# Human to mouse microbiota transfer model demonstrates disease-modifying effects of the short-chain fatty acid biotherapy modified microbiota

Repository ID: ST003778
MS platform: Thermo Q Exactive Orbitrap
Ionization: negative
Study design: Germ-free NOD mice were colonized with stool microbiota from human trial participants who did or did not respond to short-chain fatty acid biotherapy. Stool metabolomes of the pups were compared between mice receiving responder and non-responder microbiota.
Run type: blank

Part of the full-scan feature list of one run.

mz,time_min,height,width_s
612.7957,12.42,1.9e6,174
246.9422,12.42,4.9e5,86
123.9707,12.42,3.0e5,74
246.8975,12.42,2.6e5,104
188.9569,12.42,2.3e5,35
908.7043,12.43,3.2e5,141
824.7241,12.45,1.4e6,215
771.7413,12.45,3.5e5,102
188.9251,12.45,3.1e5,28
168.9728,12.45,2.6e5,94
228.9315,12.47,2.3e7,96
440.8596,12.47,2.7e6,99
347.8854,12.47,2.7e6,177
100.9744,12.47,4.9e5,5
163.9633,12.47,3.0e5,73
122.9518,12.47,2.5e5,10
453.8494,12.47,2.3e5,33
758.7696,12.47,1.9e5,11
546.8223,12.48,8.4e5,100
295.9066,12.48,5.7e5,83
230.9358,12.48,4.0e5,76
146.9795,12.48,2.4e5,117
613.7981,12.48,2.2e5,78
90.9712,12.50,5.5e5,59
102.9898,12.50,3.4e5,115
314.8997,12.50,3.2e5,44
164.9641,12.50,2.4e5,69
601.8025,12.50,2.1e5,90
150.9623,12.50,2.1e5,61
145.9834,12.51,1.4e6,105
780.7532,12.51,2.0e5,11
484.8498,12.53,1.1e6,101
167.9606,12.53,4.1e5,98
368.3830,12.53,2.3e5,86
184.9677,12.54,1.7e7,136
206.9497,12.54,1.2e7,111
140.9780,12.54,7.1e6,135
250.9396,12.54,7.1e5,88
401.8705,12.54,5.8e5,96
100.9855,12.56,3.2e7,159
190.9435,12.56,4.2e5,85
162.9599,12.57,1.6e7,98
166.9572,12.57,1.4e7,115
334.8958,12.57,1.2e7,89
506.8314,12.57,2.1e6,108
189.9425,12.57,7.8e5,98
402.8713,12.57,3.0e5,49
188.9215,12.57,2.6e5,44
296.9070,12.57,2.5e5,68
950.6849,12.57,2.0e5,47
144.9753,12.59,1.5e7,157
100.0014,12.59,2.4e5,78
122.9719,12.59,1.9e5,7
378.8859,12.62,1.0e6,88
335.8992,12.62,5.7e5,80
877.7049,12.62,2.6e5,57
228.9080,12.62,1.9e5,73
122.9674,12.64,1.9e7,121
440.8863,12.65,6.0e5,82
844.7229,12.65,3.0e5,133
348.3872,12.68,2.9e5,44
188.9570,12.68,2.3e5,29
120.0697,12.70,9.9e5,16
96.9880,12.70,8.1e5,107
188.9162,12.70,1.9e5,22
100.9964,12.71,4.6e5,10
188.9674,12.71,2.8e5,15
168.9614,12.71,2.8e5,62
122.9824,12.71,2.2e5,10
101.9888,12.73,4.5e5,144
262.9071,12.74,4.9e5,123
180.9260,12.74,4.1e5,111
1036.6513,12.74,3.5e5,109
791.7396,12.76,3.5e5,45
100.9786,12.76,2.8e5,28
328.8787,12.77,6.0e5,109
246.9295,12.77,3.4e5,97
100.9883,12.79,5.3e5,3
190.9546,12.79,2.7e5,82
462.8692,12.81,3.2e5,75
244.9056,12.81,2.3e5,90
208.9540,12.82,2.2e5,99
180.9580,12.84,4.0e5,102
389.8755,12.84,3.5e5,205
100.9963,12.87,2.7e5,11
1014.6683,12.94,3.2e5,172
222.9147,12.98,1.0e6,150
90.9712,12.98,7.0e5,30
100.9787,12.98,2.4e5,13
100.9971,12.99,4.3e5,6
122.9831,12.99,2.1e5,6
590.8132,13.01,2.4e5,83
306.8971,13.01,2.0e5,32
212.0756,13.02,3.6e5,19
100.9721,13.02,2.9e5,6
188.9670,13.02,1.9e5,12
90.9712,13.07,6.8e5,9
190.0936,13.10,9.1e5,20
100.9785,13.15,2.3e5,33
100.9973,13.18,1.9e5,16
170.0523,13.27,3.4e5,20
116.9284,13.32,1.4e6,4
140.9661,13.32,4.5e5,169
156.9430,13.35,1.3e6,241
100.9969,13.43,1.9e5,8
100.9746,13.60,2.1e5,10
503.8232,13.75,1.9e5,46
450.8414,13.82,3.2e5,56
364.8730,13.85,4.3e5,60
417.8553,13.88,3.4e5,72
303.9026,13.88,1.9e5,56
336.8883,13.93,2.0e5,58
344.8770,14.02,5.0e5,71
311.8914,14.02,3.4e5,63
96.9697,14.04,6.4e5,242
397.8591,14.04,3.9e5,60
146.9659,14.05,2.7e5,104
500.8153,14.09,3.1e5,64
394.8504,14.10,4.7e5,74
291.8952,14.10,4.6e5,54
98.9667,14.13,2.5e5,198
434.8425,14.21,2.5e5,79
288.8855,14.34,2.4e5,53
174.0415,14.44,1.9e5,24
123.0614,14.55,1.6e6,18
150.0230,14.58,6.3e5,38
301.0533,14.60,3.9e5,38
163.0734,14.63,4.2e5,21
92.0474,14.73,3.7e5,7
416.8416,14.74,2.3e5,72
350.8699,14.76,2.4e5,72
172.9578,14.78,3.2e5,108
310.8776,14.81,3.3e5,57
92.0474,14.83,4.9e5,12
152.0597,14.87,1.6e6,15
515.3277,14.92,2.9e5,110
165.0192,14.92,2.3e5,134
410.8241,15.00,2.2e5,47
152.0726,15.07,1.6e6,15
244.9057,15.07,3.8e5,59
132.8678,15.08,4.5e5,524
134.8652,15.08,4.2e5,546
344.8524,15.11,2.0e5,47
204.9131,15.18,8.5e5,106
95.9856,15.18,5.8e5,14
137.0406,15.27,2.7e6,14
159.0226,15.27,2.0e5,14
326.8513,15.31,3.0e5,47
137.0536,15.39,1.5e6,14
260.8798,15.43,3.3e5,173
342.8250,15.54,3.6e5,146
442.7738,15.56,1.9e5,49
90.9713,15.61,1.6e6,134
489.3028,15.75,3.7e5,240
108.0423,15.95,1.1e6,14
480.7365,15.95,2.0e5,58
286.0785,16.03,3.5e5,102
488.3083,16.09,2.9e5,215
160.9611,16.16,2.0e5,66
116.9455,16.28,3.6e5,15
116.9708,16.28,2.4e5,7
160.9267,16.28,2.4e5,6
520.7557,16.34,2.7e5,64
182.9311,16.37,1.9e6,107
487.3052,16.37,1.0e6,237
96.9696,16.37,5.0e5,121
116.9507,16.37,4.2e5,33
247.0306,16.39,3.1e5,15
160.9381,16.39,2.6e5,50
116.9731,16.39,2.2e5,7
200.9417,16.40,1.2e6,121
276.8534,16.42,1.2e6,66
156.9519,16.42,4.3e5,123
162.9536,16.42,3.9e5,68
416.7632,16.44,2.2e5,49
161.9523,16.45,8.0e5,69
119.0015,16.45,4.0e5,63
238.8878,16.45,3.8e5,198
118.9635,16.45,3.3e5,65
322.8420,16.45,2.6e5,56
220.8869,16.47,4.7e6,77
138.9413,16.47,1.7e6,107
172.9256,16.47,4.9e5,58
116.9662,16.47,2.9e5,46
514.6801,16.47,2.4e5,34
476.7245,16.47,2.0e5,42
620.7115,16.47,1.9e5,57
260.9054,16.48,3.3e6,59
216.9156,16.48,2.6e6,60
244.9314,16.48,2.5e5,102
100.9645,16.48,2.3e5,65
282.8874,16.50,5.1e5,74
240.8566,16.50,2.7e5,48
422.7980,16.50,2.2e5,56
292.8273,16.51,1.5e6,48
420.7996,16.51,6.1e5,64
218.9132,16.51,4.7e5,53
116.9456,16.51,3.4e5,6
116.9757,16.51,3.1e5,9
199.9085,16.51,2.4e5,56
